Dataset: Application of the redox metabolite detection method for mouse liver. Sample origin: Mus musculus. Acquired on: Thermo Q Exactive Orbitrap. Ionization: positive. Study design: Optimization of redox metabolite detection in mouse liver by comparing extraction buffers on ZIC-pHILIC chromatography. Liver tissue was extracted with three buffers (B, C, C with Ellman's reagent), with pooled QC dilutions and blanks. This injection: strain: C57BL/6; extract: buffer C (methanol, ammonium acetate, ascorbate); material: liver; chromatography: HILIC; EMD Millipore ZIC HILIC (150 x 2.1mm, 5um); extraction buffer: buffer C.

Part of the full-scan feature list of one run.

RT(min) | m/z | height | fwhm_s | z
3.47 | 290.196 | 1.0e5 | 18 | -
3.47 | 191.121 | 9.4e4 | 23 | -
3.47 | 354.124 | 4.7e4 | 145 | -
3.47 | 766.691 | 4.7e4 | 12 | -
3.47 | 740.674 | 4.2e4 | 29 | -
3.47 | 682.596 | 3.9e4 | 20 | -
3.47 | 270.315 | 3.4e4 | 21 | -
3.49 | 901.803 | 4.9e4 | 95 | -
3.49 | 240.142 | 4.2e4 | 29 | -
3.49 | 629.553 | 3.4e4 | 17 | -
3.49 | 835.757 | 3.2e4 | 6 | -
3.49 | 291.253 | 3.1e4 | 9 | -
3.52 | 147.076 | 6.9e4 | 23 | -
3.52 | 250.188 | 4.0e4 | 134 | -
3.54 | 188.067 | 3.2e5 | 17 | -
3.54 | 464.373 | 2.5e5 | 213 | -
3.54 | 437.345 | 1.1e5 | 194 | -
3.54 | 928.832 | 7.6e4 | 100 | -
3.54 | 171.186 | 6.5e4 | 59 | -
3.54 | 125.096 | 5.1e4 | 38 | -
3.54 | 174.992 | 5.0e4 | 71 | -
3.54 | 821.741 | 4.7e4 | 98 | -
3.54 | 159.149 | 4.3e4 | 27 | -
3.54 | 285.200 | 3.8e4 | 36 | -
3.57 | 156.040 | 2.1e5 | 17 | -
3.57 | 271.074 | 1.9e5 | 17 | -
3.57 | 239.175 | 1.8e5 | 24 | 1
3.57 | 319.138 | 9.0e4 | 21 | -
3.57 | 199.046 | 8.1e4 | 17 | -
3.57 | 140.082 | 5.2e4 | 18 | -
3.57 | 477.398 | 4.6e4 | 38 | -
3.57 | 242.284 | 3.0e4 | 21 | -
3.62 | 426.210 | 4.1e4 | 26 | -
3.62 | 253.054 | 3.3e4 | 9 | -
3.64 | 797.740 | 3.9e4 | 66 | -
3.64 | 359.131 | 3.3e4 | 14 | -
3.67 | 231.134 | 1.2e5 | 23 | -
3.67 | 185.092 | 7.6e4 | 27 | -
3.67 | 306.111 | 7.1e4 | 23 | -
3.67 | 838.782 | 5.8e4 | 107 | -
3.67 | 143.107 | 4.6e4 | 59 | -
3.67 | 489.360 | 4.5e4 | 122 | -
3.67 | 351.169 | 4.4e4 | 14 | -
3.67 | 154.061 | 3.7e4 | 12 | -
3.67 | 337.143 | 3.6e4 | 44 | -
3.69 | 297.144 | 9.5e4 | 29 | -
3.69 | 269.161 | 7.6e4 | 33 | -
3.72 | 370.432 | 3.7e4 | 56 | -
3.72 | 853.802 | 3.2e4 | 15 | -
3.72 | 293.196 | 2.4e4 | 11 | -
3.74 | 182.190 | 4.9e4 | 86 | -
3.74 | 731.169 | 3.8e4 | 29 | -
3.74 | 74.099 | 3.7e4 | 17 | -
3.74 | 220.182 | 3.1e4 | 27 | -
3.77 | 142.086 | 2.6e5 | 18 | -
3.77 | 169.061 | 5.3e4 | 39 | -
3.77 | 300.201 | 2.9e4 | 15 | -
3.79 | 232.170 | 7.2e4 | 17 | -
3.79 | 792.706 | 3.6e4 | 65 | -
3.79 | 141.139 | 3.0e4 | 11 | -
3.79 | 208.191 | 3.0e4 | 20 | -
3.79 | 174.112 | 2.7e4 | 27 | -
3.82 | 232.145 | 2.9e5 | 21 | -
3.82 | 240.102 | 2.3e5 | 17 | 1
3.82 | 730.166 | 1.3e5 | 41 | -
3.82 | 232.062 | 5.1e4 | 12 | -
3.82 | 471.105 | 5.1e4 | 107 | -
3.82 | 399.127 | 5.0e4 | 21 | -
3.82 | 159.138 | 3.9e4 | 30 | -
3.82 | 113.071 | 3.9e4 | 15 | -
3.82 | 890.814 | 3.1e4 | 51 | -
3.82 | 806.722 | 3.1e4 | 6 | -
3.82 | 907.849 | 3.1e4 | 20 | -
3.82 | 278.269 | 3.1e4 | 12 | -
3.82 | 225.196 | 2.9e4 | 17 | -
3.84 | 232.142 | 2.6e5 | 18 | -
3.84 | 232.138 | 1.1e5 | 21 | -
3.87 | 128.953 | 2.3e5 | 105 | -
3.87 | 233.152 | 1.4e5 | 21 | -
3.87 | 85.028 | 1.4e5 | 18 | -
3.87 | 173.081 | 8.0e4 | 20 | -
3.87 | 155.082 | 7.9e4 | 20 | -
3.87 | 232.248 | 5.3e4 | 20 | -
3.87 | 232.059 | 5.2e4 | 20 | -
3.87 | 71.049 | 5.1e4 | 18 | -
3.87 | 151.116 | 4.1e4 | 15 | -
3.87 | 137.071 | 3.6e4 | 15 | -
3.87 | 123.117 | 3.3e4 | 50 | -
3.87 | 139.075 | 2.9e4 | 12 | -
3.89 | 118.123 | 1.7e5 | 17 | -
3.89 | 144.927 | 1.1e5 | 107 | -
3.89 | 149.013 | 6.3e4 | 128 | -
3.89 | 144.102 | 5.1e4 | 26 | -
3.89 | 358.201 | 4.5e4 | 142 | -
3.89 | 880.827 | 4.3e4 | 83 | -
3.89 | 139.112 | 3.7e4 | 30 | -
3.89 | 425.364 | 3.1e4 | 18 | -
3.89 | 574.494 | 3.0e4 | 51 | -
3.89 | 145.985 | 2.5e4 | 11 | -
3.92 | 417.377 | 2.7e4 | 11 | -
